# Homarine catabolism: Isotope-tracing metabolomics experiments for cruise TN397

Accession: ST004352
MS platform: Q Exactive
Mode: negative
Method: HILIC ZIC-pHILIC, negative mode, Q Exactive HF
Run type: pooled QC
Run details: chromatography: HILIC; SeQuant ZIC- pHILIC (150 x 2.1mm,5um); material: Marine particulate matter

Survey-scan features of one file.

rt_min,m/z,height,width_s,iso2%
5.68,200.058,6.2e4,25,-
5.68,151.051,5.1e4,30,-
5.70,213.074,1.2e5,10,-
5.70,203.093,9.0e4,51,-
5.70,82.960,7.9e4,17,-
5.70,207.066,6.3e4,20,-
5.70,116.034,5.4e4,28,-
5.70,99.055,5.3e4,27,-
5.70,129.030,5.3e4,12,-
5.71,78.966,4.0e4,9,-
5.73,152.082,4.1e4,9,-
5.74,243.100,6.7e4,10,-
5.76,123.030,5.1e4,7,-
5.77,93.045,9.1e4,58,-
5.77,238.128,4.8e4,31,-
5.77,124.043,4.2e4,18,-
5.79,154.947,7.3e4,35,-
5.81,61.006,5.3e4,15,-
5.84,61.027,1.0e5,42,-
5.84,129.055,6.5e4,24,-
5.87,199.170,6.6e4,5,-
5.87,228.070,5.1e4,24,-
5.87,77.969,5.1e4,9,-
5.91,61.043,6.2e4,9,-
5.91,134.059,4.9e4,5,-
5.91,222.970,4.8e4,10,-
5.93,96.019,5.1e4,12,-
5.93,211.074,5.0e4,4,-
5.94,230.105,5.8e4,15,-
5.94,137.054,4.0e4,11,-
5.96,293.177,7.9e4,74,-
5.99,61.037,6.2e4,7,-
6.01,73.016,1.5e5,9,-
6.04,152.038,1.1e5,13,-
6.04,213.074,1.1e5,9,-
6.04,124.059,4.6e4,9,-
6.04,110.071,4.2e4,8,-
6.05,61.002,3.3e5,4,-
6.05,134.059,8.5e4,25,-
6.05,199.170,5.3e4,15,-
